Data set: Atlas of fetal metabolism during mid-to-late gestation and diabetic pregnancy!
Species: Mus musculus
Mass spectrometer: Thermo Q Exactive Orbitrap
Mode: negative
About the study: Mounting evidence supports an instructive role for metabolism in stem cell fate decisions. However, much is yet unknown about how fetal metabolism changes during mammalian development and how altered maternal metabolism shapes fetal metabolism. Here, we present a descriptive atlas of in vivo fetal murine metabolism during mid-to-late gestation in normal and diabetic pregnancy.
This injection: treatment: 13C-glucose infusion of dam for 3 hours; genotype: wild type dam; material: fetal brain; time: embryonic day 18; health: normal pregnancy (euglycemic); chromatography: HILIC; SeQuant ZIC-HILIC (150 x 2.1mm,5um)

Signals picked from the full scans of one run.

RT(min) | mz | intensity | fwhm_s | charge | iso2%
19.32 | 237.1322 | 1.3e4 | 297 | - | -
19.32 | 538.6965 | 1.3e4 | 24 | - | -
19.43 | 182.9866 | 8.4e4 | 90 | - | -
19.43 | 182.9536 | 6.4e4 | 121 | - | -
19.43 | 496.7507 | 1.3e4 | 41 | - | -
19.43 | 534.7063 | 1.2e4 | 24 | - | -
19.43 | 341.8176 | 1.0e4 | 17 | - | -
19.49 | 182.9945 | 2.0e4 | 66 | - | -
19.49 | 360.8336 | 8.9e3 | 31 | - | -
19.54 | 125.9578 | 1.7e4 | 44 | - | -
19.54 | 365.9639 | 1.7e4 | 55 | - | -
19.60 | 392.7713 | 1.5e4 | 34 | - | -
19.60 | 178.9011 | 1.4e4 | 220 | - | -
19.60 | 161.9425 | 1.1e4 | 24 | - | -
19.60 | 270.8465 | 1.1e4 | 34 | - | -
19.60 | 150.9449 | 9.8e3 | 31 | - | -
19.60 | 248.0780 | 9.3e3 | 62 | - | -
19.66 | 314.8485 | 3.7e4 | 41 | - | -
19.66 | 396.7929 | 2.6e4 | 55 | - | -
19.66 | 498.7330 | 1.7e4 | 58 | - | -
19.66 | 514.7059 | 1.5e4 | 41 | - | -
19.66 | 403.9195 | 1.4e4 | 45 | - | -
19.66 | 523.7178 | 1.3e4 | 27 | - | -
19.66 | 91.0292 | 1.1e4 | 87 | - | -
19.71 | 182.9380 | 4.1e4 | 27 | - | -
19.71 | 183.0276 | 2.7e4 | 62 | - | -
19.71 | 294.8493 | 2.5e4 | 41 | - | -
19.71 | 336.8063 | 2.2e4 | 38 | - | -
19.71 | 370.8019 | 1.7e4 | 41 | - | -
19.71 | 470.7572 | 1.3e4 | 31 | - | -
19.71 | 354.8161 | 1.1e4 | 27 | - | -
19.71 | 120.0434 | 8.9e3 | 20 | - | -
19.71 | 444.7634 | 8.7e3 | 20 | - | -
19.77 | 182.9793 | 2.9e4 | 27 | - | -
19.77 | 238.8827 | 2.9e4 | 72 | - | -
19.77 | 376.7961 | 2.5e4 | 48 | - | -
19.77 | 182.9971 | 1.9e4 | 52 | - | -
19.77 | 442.7651 | 1.7e4 | 31 | - | -
19.77 | 272.8355 | 1.7e4 | 52 | - | -
19.77 | 303.9641 | 1.2e4 | 41 | - | -
19.77 | 586.6948 | 1.2e4 | 31 | - | -
19.77 | 296.8469 | 1.1e4 | 20 | - | -
19.77 | 348.8364 | 1.0e4 | 17 | - | -
19.77 | 72.0073 | 1.0e4 | 28 | - | -
19.77 | 184.9766 | 9.8e3 | 17 | - | -
19.77 | 454.7849 | 9.2e3 | 17 | - | -
19.77 | 184.9429 | 9.1e3 | 24 | - | -
19.83 | 254.8607 | 3.9e4 | 79 | - | -
19.83 | 380.8195 | 2.2e4 | 45 | - | -
19.83 | 266.8907 | 1.9e4 | 34 | - | -
19.83 | 117.9527 | 1.5e4 | 38 | - | -
19.83 | 420.8116 | 1.1e4 | 14 | - | -
19.83 | 512.7273 | 1.1e4 | 17 | - | -
19.83 | 240.8809 | 9.7e3 | 34 | - | -
19.83 | 426.8045 | 8.9e3 | 48 | - | -
19.88 | 298.8742 | 3.6e4 | 51 | - | -
19.88 | 360.8222 | 2.9e4 | 34 | - | -
19.88 | 320.8312 | 1.9e4 | 48 | - | -
19.88 | 256.8937 | 1.5e4 | 48 | - | -
19.88 | 324.8535 | 1.4e4 | 38 | - | -
19.88 | 192.9137 | 1.3e4 | 52 | - | -
19.88 | 343.9563 | 1.2e4 | 31 | - | -
19.88 | 482.7583 | 1.2e4 | 27 | - | -
19.88 | 425.9014 | 1.1e4 | 24 | - | -
19.88 | 280.8731 | 1.1e4 | 24 | - | -
19.88 | 387.9459 | 1.0e4 | 21 | - | -
19.88 | 384.8128 | 9.8e3 | 17 | - | -
19.88 | 166.0596 | 9.5e3 | 69 | - | -
19.88 | 156.9062 | 9.3e3 | 148 | - | -
19.94 | 216.9290 | 5.3e4 | 35 | - | -
19.94 | 210.9240 | 5.3e4 | 41 | - | -
19.94 | 278.8755 | 3.8e4 | 34 | - | -
19.94 | 250.9167 | 2.4e4 | 42 | - | -
19.94 | 448.7855 | 2.4e4 | 21 | - | -
19.94 | 426.7923 | 1.7e4 | 28 | - | -
19.94 | 364.8457 | 1.6e4 | 28 | - | -
19.94 | 256.8613 | 1.5e4 | 24 | - | -
19.94 | 338.8419 | 1.3e4 | 24 | - | -
19.94 | 240.9199 | 1.2e4 | 59 | - | -
19.94 | 409.9275 | 1.1e4 | 21 | - | -
19.94 | 408.8041 | 1.1e4 | 17 | - | -
20.00 | 326.8489 | 7.2e4 | 28 | - | -
20.00 | 344.8486 | 2.8e4 | 45 | - | -
20.00 | 366.8412 | 2.7e4 | 24 | - | -
20.00 | 206.9092 | 2.0e4 | 35 | - | -
20.00 | 332.8630 | 1.2e4 | 35 | - | -
20.00 | 178.9319 | 1.1e4 | 38 | - | -
20.00 | 458.7968 | 1.1e4 | 45 | - | -
20.00 | 470.8061 | 1.0e4 | 18 | - | -
20.00 | 222.9216 | 9.9e3 | 35 | - | -
20.00 | 386.8231 | 8.8e3 | 18 | - | -
20.06 | 270.8911 | 4.8e4 | 35 | - | -
20.06 | 222.9087 | 3.1e4 | 31 | - | -
20.06 | 282.9008 | 2.8e4 | 35 | - | -
20.06 | 174.9160 | 1.9e4 | 56 | - | -
20.06 | 432.8122 | 1.5e4 | 21 | - | -
20.06 | 287.9905 | 1.4e4 | 42 | - | -
20.06 | 410.8183 | 1.3e4 | 28 | - | -
20.06 | 328.8467 | 1.2e4 | 21 | - | -
20.06 | 492.7863 | 1.2e4 | 14 | - | -
